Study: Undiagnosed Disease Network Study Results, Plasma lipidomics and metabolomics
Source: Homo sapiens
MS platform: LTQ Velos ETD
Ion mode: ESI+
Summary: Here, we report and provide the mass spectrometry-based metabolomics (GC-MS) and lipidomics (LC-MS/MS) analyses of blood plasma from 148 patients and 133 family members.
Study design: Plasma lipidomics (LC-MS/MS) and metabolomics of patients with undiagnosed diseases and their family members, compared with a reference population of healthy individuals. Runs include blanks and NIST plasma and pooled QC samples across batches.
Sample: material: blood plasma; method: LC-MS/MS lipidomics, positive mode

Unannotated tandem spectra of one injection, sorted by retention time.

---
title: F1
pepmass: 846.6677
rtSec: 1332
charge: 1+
moz: [184.1861, 531.6257, 628.7968, 629.7748, 661.6736, 663.7426, 787.6530, 788.6776, 808.9443, 811.7360, 816.4035, 826.6199, 828.8599, 829.7214, 832.7802, 833.8336, 837.4066, 838.1878]
rel_int: [0.03, 0.02, 0.03, 0.03, 0.96, 0.02, 0.86, 1.00, 0.03, 0.02, 0.14, 0.03, 0.03, 0.03, 0.02, 0.02, 0.11, 0.02]

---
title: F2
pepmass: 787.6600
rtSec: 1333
moz: [184.0880, 185.0639, 186.0421, 768.6788, 769.7522]
rel_int: [1.00, 0.22, 0.07, 0.04, 0.17]

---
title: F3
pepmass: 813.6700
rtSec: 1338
moz: [184.0444, 185.0549, 186.0770, 794.6883, 795.7411]
rel_int: [1.00, 0.21, 0.05, 0.16, 0.13]

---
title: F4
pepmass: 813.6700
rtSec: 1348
moz: [184.0891, 185.0527, 186.1171, 689.7117, 753.7802, 794.7772, 795.8067]
rel_int: [1.00, 0.20, 0.06, 0.02, 0.05, 0.11, 0.20]

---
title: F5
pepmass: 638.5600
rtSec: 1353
moz: [95.0845, 115.0761, 283.2629, 309.2801, 311.2941, 328.1232, 337.2745, 338.2761, 339.2840, 340.2915, 341.2939, 381.7022, 397.6542, 428.8276, 541.9886, 582.2490, 603.5264, 620.5968]
rel_int: [0.06, 0.06, 1.00, 0.07, 0.95, 0.06, 0.16, 0.29, 0.18, 0.29, 0.20, 0.05, 0.06, 0.06, 0.06, 0.13, 0.42, 0.17]

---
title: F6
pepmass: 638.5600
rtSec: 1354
moz: [283.3549, 311.3079, 337.2942, 338.3050, 339.2976, 340.3045, 341.3045, 582.3763, 602.7377, 603.5912, 620.6671, 621.6292]
rel_int: [0.08, 0.09, 0.07, 0.14, 0.16, 0.13, 0.10, 0.03, 0.05, 0.96, 0.13, 1.00]

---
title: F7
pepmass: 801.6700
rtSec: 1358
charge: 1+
moz: [184.0427, 185.0008, 186.0344, 782.7354, 783.7185]
rel_int: [1.00, 0.16, 0.03, 0.19, 0.09]

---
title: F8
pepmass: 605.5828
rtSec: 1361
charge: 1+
moz: [299.2867, 300.3038, 346.3821, 569.7871, 570.6333, 586.6762, 588.0291, 588.6508, 605.5887]
rel_int: [0.65, 0.03, 0.53, 0.05, 0.69, 0.03, 0.12, 1.00, 0.07]

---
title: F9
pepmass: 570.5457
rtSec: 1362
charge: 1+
moz: [123.1575, 135.1759, 137.1553, 149.1929, 163.1941, 225.2641, 299.2948, 328.3776, 553.5020]
rel_int: [0.10, 0.18, 0.11, 0.13, 0.06, 1.00, 0.89, 0.36, 0.10]

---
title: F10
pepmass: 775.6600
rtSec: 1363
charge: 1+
moz: [184.0736, 185.0595, 186.1435, 650.7313, 756.8177, 757.7929]
rel_int: [1.00, 0.20, 0.04, 0.03, 0.13, 0.09]

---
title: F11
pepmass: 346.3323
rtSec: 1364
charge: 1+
moz: [81.1130, 83.1196, 95.1173, 97.1000, 109.1206, 110.1034, 111.1163, 121.1087, 123.1615, 135.1433, 136.1227, 139.1297, 149.1466, 158.1981, 163.2141, 172.1964, 254.3063, 328.3898]
rel_int: [0.16, 0.08, 0.17, 0.17, 0.14, 0.09, 0.13, 0.36, 0.10, 0.40, 0.10, 0.08, 0.22, 0.12, 0.09, 0.15, 1.00, 0.07]

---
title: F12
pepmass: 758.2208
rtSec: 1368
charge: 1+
moz: [147.0654, 149.0448, 167.0549, 184.0731, 221.0842, 225.0427, 239.0947, 281.0507, 285.0093, 299.0614, 326.9652, 341.0175, 344.9761, 355.0696, 359.0279, 415.0362, 429.0888, 598.5894]
rel_int: [0.08, 0.48, 0.07, 1.00, 0.35, 0.22, 0.13, 0.64, 0.11, 0.59, 0.07, 0.46, 0.14, 0.30, 0.44, 0.38, 0.10, 0.06]

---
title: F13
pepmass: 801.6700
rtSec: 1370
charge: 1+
moz: [184.0686, 185.0340, 186.0234, 782.7112, 783.7030]
rel_int: [1.00, 0.17, 0.02, 0.18, 0.08]

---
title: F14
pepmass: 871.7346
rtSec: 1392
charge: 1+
moz: [184.1943, 529.4362, 611.6622, 633.4070, 687.6154, 688.5723, 689.5318, 697.8150, 812.1292, 812.8062, 813.7531, 835.5433, 836.7148, 851.7170, 853.1959, 853.8716, 854.6977, 862.8933]
rel_int: [0.05, 0.05, 0.05, 0.08, 0.07, 1.00, 0.15, 0.06, 0.20, 0.70, 0.22, 0.05, 0.08, 0.07, 0.05, 0.14, 0.10, 0.08]

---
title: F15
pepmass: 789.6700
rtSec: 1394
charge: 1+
moz: [184.0961, 185.0508, 186.0659, 770.7811, 771.8099]
rel_int: [1.00, 0.17, 0.03, 0.17, 0.08]

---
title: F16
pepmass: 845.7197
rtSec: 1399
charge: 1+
moz: [104.1071, 124.9993, 184.0731, 185.0769, 264.2678, 390.3695, 430.7904, 492.2899, 520.8301, 521.3301, 521.8309, 522.3307, 612.6087, 613.6121, 630.6235, 638.6190, 700.5430, 797.5906]
rel_int: [0.09, 0.04, 1.00, 0.08, 0.07, 0.03, 0.03, 0.05, 0.08, 0.10, 0.12, 0.05, 0.14, 0.05, 0.05, 0.04, 0.04, 0.05]

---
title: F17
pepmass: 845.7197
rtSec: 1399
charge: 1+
moz: [184.1145, 521.8555, 530.0726, 530.9074, 607.3989, 630.6754, 631.7515, 656.6000, 675.8224, 683.7930, 754.0934, 785.7891, 809.7133, 816.3110, 827.7226, 828.5615, 836.1326, 836.9919]
rel_int: [0.18, 0.07, 0.11, 0.21, 0.11, 0.34, 0.14, 0.06, 0.08, 0.08, 0.07, 0.06, 0.13, 0.87, 0.30, 0.08, 0.57, 1.00]

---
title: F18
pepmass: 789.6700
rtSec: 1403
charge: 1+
moz: [184.0173, 185.0480, 186.0378, 770.7324, 771.8080, 789.6682]
rel_int: [1.00, 0.22, 0.06, 0.10, 0.13, 0.03]

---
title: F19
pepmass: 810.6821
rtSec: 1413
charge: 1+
moz: [124.9996, 146.9818, 184.0732, 555.3584, 626.5836, 627.5881, 750.5768, 751.5803]
rel_int: [0.03, 0.15, 1.00, 0.02, 0.62, 0.57, 0.20, 0.20]

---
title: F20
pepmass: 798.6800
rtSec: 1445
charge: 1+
moz: [124.9992, 184.0732, 185.0767, 264.2683, 614.6276, 615.6267, 739.5578]
rel_int: [0.02, 1.00, 0.07, 0.07, 0.02, 0.03, 0.02]

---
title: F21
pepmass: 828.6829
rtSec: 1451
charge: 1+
moz: [184.0387, 566.4473, 632.6459, 767.8757, 768.6704, 769.6171, 798.4777, 799.4021, 810.7598, 811.6293]
rel_int: [1.00, 0.02, 0.02, 0.02, 0.08, 0.05, 0.21, 0.21, 0.07, 0.04]

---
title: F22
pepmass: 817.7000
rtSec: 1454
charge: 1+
moz: [184.0855, 185.0581, 186.0557, 799.7643]
rel_int: [1.00, 0.28, 0.09, 0.30]

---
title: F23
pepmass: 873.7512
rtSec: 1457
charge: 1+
moz: [590.5299, 599.5952, 634.5875, 635.4515, 690.0627, 690.7657, 722.1068, 813.9464, 814.7520, 815.6946, 837.8234, 838.9106, 839.8261, 845.1435, 854.4421, 855.2076, 855.8364, 856.6619]
rel_int: [0.19, 0.37, 0.14, 0.63, 0.38, 0.23, 0.13, 0.31, 0.39, 0.20, 0.56, 0.34, 0.12, 0.13, 0.30, 0.30, 1.00, 0.66]

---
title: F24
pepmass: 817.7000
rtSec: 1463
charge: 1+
moz: [184.0918, 185.0729, 186.0792, 799.2283, 799.8586]
rel_int: [1.00, 0.30, 0.10, 0.03, 0.29]

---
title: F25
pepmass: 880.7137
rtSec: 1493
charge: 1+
moz: [184.0421, 579.5926, 589.5633, 594.5292, 597.6136, 598.4936, 607.6196, 697.6547, 820.6751, 821.7271, 862.7267, 863.7224, 880.7234]
rel_int: [1.00, 0.04, 0.02, 0.04, 0.04, 0.02, 0.04, 0.02, 0.16, 0.09, 0.06, 0.02, 0.68]

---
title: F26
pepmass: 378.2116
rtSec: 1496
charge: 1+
moz: [99.0527, 101.0720, 113.0449, 115.0850, 137.1369, 141.1682, 157.1307, 195.2104, 248.2401, 290.2278, 318.2716, 319.2020, 332.2424, 333.7678, 342.1575, 343.1513, 360.3292, 361.2444]
rel_int: [0.20, 0.13, 0.25, 0.25, 0.08, 0.18, 0.20, 0.08, 0.10, 0.15, 0.51, 0.18, 0.13, 0.10, 0.15, 0.23, 1.00, 0.61]

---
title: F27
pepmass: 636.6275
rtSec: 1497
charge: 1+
moz: [576.4160, 578.5937, 581.2634, 600.7375, 618.6401, 619.5712, 627.8779, 636.6341]
rel_int: [0.03, 0.03, 0.05, 0.04, 1.00, 0.07, 0.03, 0.50]

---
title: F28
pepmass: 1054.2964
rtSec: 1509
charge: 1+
moz: [149.0447, 221.0842, 222.0856, 225.0429, 239.0947, 281.0507, 282.0518, 285.0090, 299.0613, 300.0610, 341.0172, 342.0175, 355.0697, 356.0702, 359.0284, 360.0290, 415.0356, 416.0362]
rel_int: [0.76, 0.98, 0.18, 0.60, 0.37, 0.86, 0.21, 0.53, 0.75, 0.24, 0.55, 0.23, 1.00, 0.46, 0.52, 0.25, 0.31, 0.18]

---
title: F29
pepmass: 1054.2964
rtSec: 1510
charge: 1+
moz: [147.0654, 149.0448, 167.0551, 207.0323, 221.0843, 225.0428, 239.0948, 266.9981, 281.0506, 285.0092, 299.0615, 341.0176, 344.9758, 355.0697, 359.0282, 400.9855, 415.0370, 429.0844]
rel_int: [0.11, 0.56, 0.13, 0.10, 0.81, 0.50, 0.31, 0.09, 0.69, 0.35, 0.72, 0.52, 0.15, 1.00, 0.46, 0.14, 0.29, 0.11]

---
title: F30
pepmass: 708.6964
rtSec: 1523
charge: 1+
moz: [411.3615, 451.2812, 578.4097, 596.6477, 620.6045, 621.4153, 632.6693, 647.8678, 648.6479, 649.6472, 650.7622, 652.3375, 662.6377, 663.6166, 664.6565, 673.4949, 690.7285, 691.5900]
rel_int: [0.10, 0.06, 0.06, 0.06, 0.06, 0.05, 0.50, 0.07, 0.09, 0.06, 1.00, 0.10, 0.06, 0.54, 0.06, 0.05, 0.88, 0.22]

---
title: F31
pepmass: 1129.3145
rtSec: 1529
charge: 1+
moz: [149.0450, 221.0846, 222.0849, 225.0431, 239.0950, 281.0511, 282.0514, 285.0096, 299.0617, 341.0179, 342.0188, 355.0701, 356.0710, 357.0677, 359.0287, 360.0291, 361.0266, 415.0368]
rel_int: [0.88, 1.00, 0.21, 0.73, 0.41, 0.76, 0.22, 0.48, 0.63, 0.61, 0.23, 0.84, 0.33, 0.28, 0.64, 0.23, 0.21, 0.20]

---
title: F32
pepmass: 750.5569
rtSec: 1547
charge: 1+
moz: [432.3485, 453.4736, 465.3982, 477.5050, 479.4426, 491.4717, 493.5037, 507.5623, 535.5598, 575.4752, 626.6420, 689.6481, 690.6107, 692.7007, 712.6702, 731.8002, 732.7557, 733.5834]
rel_int: [0.25, 0.32, 0.11, 0.19, 0.61, 0.11, 0.31, 0.57, 0.12, 0.18, 0.34, 0.20, 0.42, 0.12, 0.11, 0.54, 1.00, 0.28]

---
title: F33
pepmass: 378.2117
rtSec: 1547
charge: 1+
moz: [91.9470, 95.0858, 97.0644, 99.0435, 111.0803, 113.0599, 123.0805, 141.0916, 175.9245, 199.7734, 214.7991, 276.0495, 319.1962, 356.9725, 360.1195, 360.1746, 360.2568, 365.8951]
rel_int: [0.37, 0.38, 0.64, 1.00, 0.48, 0.53, 0.70, 0.56, 0.35, 0.31, 0.35, 0.35, 0.44, 0.34, 0.33, 0.50, 0.72, 0.41]

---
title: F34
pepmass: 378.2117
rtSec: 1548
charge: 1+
moz: [99.0862, 101.0495, 113.0765, 115.1524, 123.1568, 137.1169, 157.1184, 248.2155, 316.2811, 318.2574, 319.2082, 320.1613, 332.3285, 334.3647, 342.2692, 343.3017, 360.3475, 361.2666]
rel_int: [0.20, 0.12, 0.13, 0.17, 0.11, 0.08, 0.11, 0.08, 0.08, 0.32, 0.25, 0.12, 0.09, 0.10, 0.20, 0.10, 1.00, 0.61]

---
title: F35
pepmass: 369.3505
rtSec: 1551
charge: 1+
moz: [135.1384, 147.1479, 149.1518, 161.1399, 175.1512, 189.1995, 203.1969, 215.1974, 219.2259, 229.2108, 233.2399, 243.2330, 257.2586, 259.2679, 273.2926, 287.3031, 351.2693, 369.3538]
rel_int: [0.23, 0.22, 0.17, 0.31, 0.19, 0.24, 0.25, 0.17, 0.12, 0.15, 0.30, 0.45, 0.28, 0.25, 0.17, 0.25, 0.13, 1.00]

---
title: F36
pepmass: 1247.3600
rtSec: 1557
moz: [964.9470, 1017.1588, 1019.9395, 1050.9561, 1072.1835, 1073.4508, 1074.6764, 1162.0908, 1187.1937, 1187.9967, 1189.1589, 1189.8268, 1207.1860, 1211.0493, 1211.9385, 1217.3802, 1229.1744, 1230.1437]
rel_int: [0.19, 0.16, 0.18, 0.15, 0.14, 0.18, 0.17, 0.26, 0.38, 0.29, 0.28, 0.19, 0.20, 0.26, 0.49, 0.23, 1.00, 0.55]

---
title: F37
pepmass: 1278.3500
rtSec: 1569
moz: [281.0308, 282.0797, 325.0611, 327.0952, 341.1432, 342.0821, 343.0737, 355.0958, 356.1586, 357.0667, 429.0690, 430.1207, 431.1710, 503.2164, 504.1269, 505.1396, 1260.2723, 1261.4252]
rel_int: [0.36, 0.11, 0.10, 0.09, 0.26, 0.12, 0.09, 1.00, 0.32, 0.26, 0.81, 0.47, 0.34, 0.43, 0.27, 0.20, 0.10, 0.19]

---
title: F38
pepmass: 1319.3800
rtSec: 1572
moz: [419.3740, 767.4856, 871.4879, 894.1331, 951.8942, 953.5358, 968.8681, 1029.6398, 1075.0505, 1195.5443, 1234.0184, 1245.7235, 1259.2632, 1261.0824, 1267.4227, 1283.9844, 1301.1085, 1301.9283]
rel_int: [0.26, 0.21, 0.30, 0.23, 0.22, 0.30, 0.21, 0.25, 0.23, 0.24, 0.48, 0.50, 0.27, 0.26, 0.31, 0.56, 1.00, 0.34]

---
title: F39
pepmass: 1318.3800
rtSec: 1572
moz: [598.4736, 872.0250, 934.9012, 939.8677, 995.8158, 997.8610, 1072.0488, 1202.3608, 1218.1843, 1259.0955, 1260.1943, 1269.9349, 1271.0441, 1274.1613, 1275.7079, 1299.9656, 1301.1949, 1302.2094]
rel_int: [0.27, 0.36, 0.30, 0.31, 0.26, 0.28, 0.30, 0.30, 0.47, 0.52, 0.29, 0.25, 0.26, 0.36, 0.41, 0.87, 1.00, 0.51]

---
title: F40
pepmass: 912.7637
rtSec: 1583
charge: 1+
moz: [277.2325, 599.6413, 601.5975, 613.5381, 615.6056, 877.8400, 895.7886]
rel_int: [0.02, 0.04, 1.00, 0.05, 0.03, 0.05, 0.74]

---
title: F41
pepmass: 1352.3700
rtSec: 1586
moz: [281.0651, 325.0236, 326.9818, 341.0642, 342.1189, 343.0063, 355.1011, 356.0770, 357.0711, 415.1475, 429.1631, 430.1211, 431.0887, 503.1657, 504.1566, 505.1324, 1334.7601, 1335.5214]
rel_int: [0.21, 0.20, 0.09, 0.35, 0.08, 0.10, 0.93, 0.36, 0.25, 0.09, 1.00, 0.46, 0.38, 0.45, 0.24, 0.23, 0.08, 0.09]

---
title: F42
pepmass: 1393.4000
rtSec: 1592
moz: [677.8002, 900.2671, 923.9482, 931.7476, 1107.2609, 1141.1859, 1223.8348, 1226.4924, 1252.8273, 1257.5121, 1277.6852, 1308.8446, 1330.7206, 1333.0470, 1336.4453, 1348.9989, 1375.0504, 1376.2510]
rel_int: [0.14, 0.19, 0.14, 0.20, 0.16, 0.14, 0.21, 0.19, 0.19, 0.24, 0.23, 0.28, 0.21, 0.25, 0.17, 0.25, 1.00, 0.61]

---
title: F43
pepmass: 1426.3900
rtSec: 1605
moz: [324.9969, 326.9121, 341.0132, 341.9601, 354.9969, 356.0284, 356.9859, 414.9964, 429.0068, 430.0943, 431.1498, 503.0897, 504.0996, 505.1616, 1393.2302, 1407.4945, 1408.4548, 1409.4969]
rel_int: [0.07, 0.11, 0.30, 0.11, 0.77, 0.27, 0.15, 0.08, 1.00, 0.49, 0.34, 0.45, 0.27, 0.27, 0.10, 0.07, 0.06, 0.08]

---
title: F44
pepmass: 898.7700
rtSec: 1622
moz: [597.6093, 598.6324, 599.6254, 600.6396, 601.6283, 602.6432, 603.6340, 863.8854, 880.9097, 881.9070]
rel_int: [0.06, 0.15, 0.18, 0.14, 0.22, 0.21, 0.20, 0.06, 0.28, 1.00]

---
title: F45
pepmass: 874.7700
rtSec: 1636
moz: [573.6443, 574.6688, 575.6372, 576.5794, 577.5458, 578.5551, 599.6506, 600.6212, 601.6205, 602.5809, 603.5530, 838.8088, 839.8201, 856.9114, 857.7842]
rel_int: [0.14, 0.33, 0.40, 0.61, 0.29, 0.04, 0.12, 0.34, 0.30, 0.37, 0.19, 0.08, 0.08, 1.00, 0.92]

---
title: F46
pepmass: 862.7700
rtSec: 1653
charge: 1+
moz: [561.5654, 562.6017, 563.5764, 564.5935, 565.5884, 575.6932, 576.6376, 577.5900, 587.6458, 588.6035, 589.6168, 591.6987, 601.6656, 602.6326, 603.6228, 827.8340, 845.0148, 845.8981]
rel_int: [0.12, 0.35, 0.54, 0.58, 0.52, 0.07, 0.15, 0.15, 0.06, 0.23, 0.27, 0.04, 0.13, 0.55, 0.65, 0.16, 0.07, 1.00]

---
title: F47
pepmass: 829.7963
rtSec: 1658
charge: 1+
moz: [95.0852, 109.1010, 121.1010, 123.1167, 135.1168, 225.2213, 254.2857, 272.2962, 299.2578, 523.4719, 570.5466]
rel_int: [0.07, 0.05, 0.02, 0.03, 0.02, 0.10, 0.02, 0.08, 0.02, 0.44, 1.00]

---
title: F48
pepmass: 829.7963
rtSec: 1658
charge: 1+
moz: [523.5699, 524.6429, 546.5975, 547.4279, 569.6636, 570.6587, 571.6588, 572.6119, 573.6188, 574.5886, 587.8287, 600.6223, 601.5853, 741.8583, 769.7531, 795.7133, 811.7931, 812.9498]
rel_int: [0.42, 0.03, 0.05, 0.03, 0.04, 1.00, 0.02, 0.07, 0.09, 0.02, 0.02, 0.03, 0.05, 0.02, 0.02, 0.02, 0.04, 0.10]

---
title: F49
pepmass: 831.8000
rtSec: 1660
moz: [523.5349, 524.5259, 525.4958, 549.5643, 570.6293, 571.6052, 572.5701, 573.2039, 575.5328, 603.5419, 813.7791, 814.8069]
rel_int: [0.11, 0.37, 0.34, 0.05, 0.24, 0.87, 1.00, 0.03, 0.10, 0.04, 0.05, 0.13]

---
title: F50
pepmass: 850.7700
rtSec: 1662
moz: [549.5839, 550.6055, 551.5857, 552.5961, 553.5789, 575.6602, 576.6238, 577.6202, 578.6177, 579.6156, 603.6604, 604.6463, 605.6492, 815.9728, 832.9423, 833.8924]
rel_int: [0.32, 1.00, 0.95, 0.09, 0.10, 0.16, 0.55, 0.77, 0.35, 0.38, 0.04, 0.16, 0.21, 0.02, 0.04, 0.37]

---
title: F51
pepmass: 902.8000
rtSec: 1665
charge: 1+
moz: [601.5623, 602.6403, 603.6099, 604.6019, 605.5873, 866.8591, 867.8508, 884.8422, 885.8602]
rel_int: [0.33, 1.00, 0.98, 0.38, 0.35, 0.03, 0.10, 0.20, 0.90]

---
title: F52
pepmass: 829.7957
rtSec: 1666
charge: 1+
moz: [95.0851, 97.1009, 109.1008, 123.1165, 135.1164, 225.2212, 254.2867, 272.2960, 299.2568, 523.4717, 570.5463]
rel_int: [0.08, 0.02, 0.05, 0.03, 0.02, 0.11, 0.02, 0.09, 0.03, 0.46, 1.00]

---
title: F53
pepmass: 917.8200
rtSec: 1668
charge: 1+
moz: [383.2868, 441.2854, 559.7004, 571.7808, 613.7678, 635.7296, 637.5507, 661.6842, 691.8472, 764.7061, 772.0981, 799.6930, 816.0259, 859.9694, 879.7672, 899.9384, 900.8029, 908.6352]
rel_int: [0.23, 0.30, 0.20, 0.33, 0.37, 0.41, 0.23, 0.33, 0.22, 0.20, 0.19, 0.21, 0.19, 0.28, 0.22, 1.00, 0.40, 0.20]

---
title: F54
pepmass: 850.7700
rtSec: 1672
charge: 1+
moz: [549.5804, 550.5556, 551.6070, 552.5848, 553.5723, 575.5728, 576.5804, 577.5576, 578.5505, 579.5928, 815.9568, 833.7261]
rel_int: [0.03, 0.09, 0.37, 0.81, 0.88, 0.24, 0.89, 1.00, 0.09, 0.07, 0.04, 0.12]

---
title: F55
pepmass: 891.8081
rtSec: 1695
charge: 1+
moz: [575.4867, 576.7094, 577.6071, 578.5528, 591.6981, 592.7042, 593.7127, 594.7053, 603.7006, 604.7244, 607.7639, 609.7281, 618.6471, 620.7178, 831.6879, 833.5385, 873.7743, 874.8751]
rel_int: [0.10, 0.17, 0.10, 0.22, 0.45, 1.00, 0.30, 0.35, 0.58, 0.45, 0.11, 0.24, 0.36, 0.10, 0.17, 0.11, 0.30, 0.49]

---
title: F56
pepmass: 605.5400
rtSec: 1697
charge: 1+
moz: [266.3265, 267.3168, 320.3814, 321.3793, 322.3825, 339.3811, 340.3875, 341.3847, 530.6008, 531.6960, 548.6502]
rel_int: [1.00, 0.21, 0.18, 0.30, 0.26, 0.30, 0.36, 0.15, 0.38, 0.12, 0.12]

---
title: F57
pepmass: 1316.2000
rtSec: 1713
moz: [326.1875, 799.6152, 809.9115, 834.3090, 896.5955, 973.5804, 1113.8066, 1131.0836, 1184.9714, 1200.3071, 1213.2218, 1255.9093, 1257.9878, 1261.9801, 1266.8157, 1279.2246, 1298.1195, 1299.0679]
rel_int: [0.14, 0.15, 0.19, 0.20, 0.69, 0.25, 0.30, 0.17, 0.23, 0.15, 0.20, 0.17, 0.15, 0.16, 0.14, 0.28, 1.00, 0.70]

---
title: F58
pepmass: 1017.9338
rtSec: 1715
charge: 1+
moz: [243.2248, 287.2463, 369.3436, 493.5840, 565.5242, 647.6648, 649.6461, 661.6581, 729.6938, 737.7975]
rel_int: [0.03, 0.03, 1.00, 0.07, 0.06, 0.28, 0.60, 0.03, 0.05, 0.04]

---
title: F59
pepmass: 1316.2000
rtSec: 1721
moz: [313.0924, 431.3557, 481.8566, 812.7272, 977.2604, 998.0480, 1003.7057, 1055.3033, 1072.0922, 1173.1974, 1250.4509, 1255.8073, 1264.0623, 1268.9531, 1280.2964, 1297.3483, 1298.2080, 1299.1428]
rel_int: [0.15, 0.13, 0.09, 0.18, 0.12, 0.15, 0.17, 0.15, 0.16, 0.13, 0.15, 0.12, 0.13, 0.13, 0.19, 0.16, 1.00, 0.36]

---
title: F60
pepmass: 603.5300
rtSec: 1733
moz: [149.1306, 151.1439, 177.1829, 245.2508, 247.2698, 263.3082, 265.2692, 267.2755, 319.3094, 321.3312, 323.3707, 339.3097, 341.3242, 511.5340, 529.5660, 547.6007, 584.6057, 585.5433]
rel_int: [0.10, 0.04, 0.04, 0.07, 0.21, 0.17, 1.00, 0.05, 0.35, 0.21, 0.04, 0.42, 0.13, 0.04, 0.20, 0.08, 0.04, 0.11]

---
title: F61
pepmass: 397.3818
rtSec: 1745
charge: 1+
moz: [135.0911, 147.0959, 149.1274, 161.1256, 175.1675, 189.1443, 203.1714, 215.1628, 217.1958, 229.1909, 243.2130, 257.2154, 261.2477, 285.2510, 287.2679, 299.2241, 301.3282, 315.3041]
rel_int: [0.54, 0.44, 0.38, 0.62, 0.41, 0.54, 0.60, 0.36, 0.23, 0.37, 1.00, 0.76, 0.59, 0.37, 0.48, 0.34, 0.36, 0.53]

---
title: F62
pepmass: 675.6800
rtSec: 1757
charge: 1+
moz: [305.2487, 306.2513, 307.2316, 369.4148, 371.3614, 657.4797]
rel_int: [0.75, 1.00, 0.34, 0.03, 0.02, 0.03]

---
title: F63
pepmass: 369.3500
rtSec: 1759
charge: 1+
moz: [135.1216, 147.1197, 149.1509, 161.1624, 175.1552, 189.1872, 203.1761, 205.1998, 215.1821, 219.2001, 229.1796, 233.2535, 243.2354, 247.2696, 257.2418, 259.2383, 273.2596, 287.2617]
rel_int: [0.53, 0.43, 0.34, 0.66, 0.37, 0.46, 0.56, 0.24, 0.32, 0.31, 0.26, 0.57, 1.00, 0.26, 0.56, 0.50, 0.40, 0.56]

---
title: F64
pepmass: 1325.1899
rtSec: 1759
moz: [673.6641, 674.6874, 684.4542, 1027.8999, 1102.9867, 1106.3064, 1136.2908, 1172.3237, 1189.5404, 1207.1355, 1235.2340, 1265.2865, 1268.5350, 1279.2301, 1283.4215, 1295.1938, 1307.2860, 1313.1752]
rel_int: [1.00, 0.65, 0.16, 0.16, 0.18, 0.13, 0.14, 0.19, 0.13, 0.24, 0.12, 0.18, 0.23, 0.20, 0.19, 0.22, 0.52, 0.14]

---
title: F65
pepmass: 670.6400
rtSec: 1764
moz: [285.2017, 303.2135, 311.2622, 312.2802, 313.3206, 369.3365, 370.3458, 371.3635, 523.5543, 539.2108, 540.2957, 555.3583, 583.3342, 611.4343, 612.3032, 635.5383, 652.5726, 653.5326]
rel_int: [0.11, 0.85, 0.12, 0.15, 0.11, 0.28, 0.39, 0.25, 0.09, 0.09, 0.09, 0.12, 0.10, 0.21, 0.10, 0.17, 1.00, 0.38]

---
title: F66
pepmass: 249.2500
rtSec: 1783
moz: [132.1348, 189.1298, 203.2011, 207.0909, 231.1573]
rel_int: [1.00, 0.02, 0.02, 0.02, 0.12]

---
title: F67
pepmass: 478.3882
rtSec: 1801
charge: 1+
moz: [379.2545, 391.3167, 393.1930, 417.3511, 418.2282, 419.1816, 420.3071, 421.2231, 432.4626, 433.4465, 434.3632, 435.2838, 442.2805, 443.2265, 450.2462, 459.4500, 460.3354, 461.2584]
rel_int: [0.09, 0.19, 0.15, 0.14, 0.34, 0.42, 0.25, 0.25, 0.08, 0.09, 0.13, 0.19, 0.15, 0.21, 0.08, 0.16, 0.74, 1.00]

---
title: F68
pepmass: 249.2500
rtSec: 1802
moz: [118.1327, 132.0967, 203.1221, 207.2018, 231.1119]
rel_int: [0.30, 1.00, 0.03, 0.02, 0.10]

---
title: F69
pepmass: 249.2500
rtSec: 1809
moz: [118.1580, 132.1203, 207.1943, 231.1636]
rel_int: [0.28, 1.00, 0.02, 0.11]

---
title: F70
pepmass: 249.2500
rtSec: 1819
moz: [118.1115, 132.1212, 189.0506, 231.1298]
rel_int: [0.29, 1.00, 0.02, 0.10]

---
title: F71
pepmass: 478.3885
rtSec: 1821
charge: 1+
moz: [391.3180, 393.0628, 394.1528, 415.1336, 418.2685, 419.2311, 420.2091, 421.2083, 432.4167, 433.3020, 435.3077, 442.2293, 443.3111, 459.4712, 460.3830, 461.3068, 469.3006, 478.3839]
rel_int: [0.06, 0.07, 0.04, 0.04, 0.10, 0.19, 0.10, 0.10, 0.04, 0.06, 0.06, 0.05, 0.08, 0.07, 0.35, 0.43, 0.04, 1.00]

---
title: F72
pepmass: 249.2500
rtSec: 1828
moz: [118.1148, 132.1248, 189.1937, 231.1597]
rel_int: [0.29, 1.00, 0.03, 0.11]

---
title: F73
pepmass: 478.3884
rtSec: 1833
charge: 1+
moz: [123.1551, 391.1938, 393.1620, 397.0261, 415.2643, 417.4452, 418.1799, 419.1562, 420.2043, 421.1987, 433.3392, 435.3676, 442.2347, 443.2833, 459.4234, 460.4328, 461.2829, 469.3773]
rel_int: [0.12, 0.13, 0.16, 0.10, 0.10, 0.12, 0.36, 0.31, 0.25, 0.29, 0.11, 0.13, 0.13, 0.23, 0.22, 1.00, 0.91, 0.16]

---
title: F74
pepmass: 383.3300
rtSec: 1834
moz: [123.0948, 137.0600, 157.1104, 211.1896, 225.0612, 247.3104, 251.1502, 253.1993, 295.1396, 301.2100, 309.3129, 323.2438, 324.9500, 327.2344, 341.2768, 347.3109, 365.2585, 366.1964]
rel_int: [0.10, 0.09, 0.08, 0.07, 0.07, 0.07, 0.12, 0.15, 0.17, 0.14, 0.08, 0.36, 0.22, 0.42, 0.07, 0.09, 1.00, 0.13]
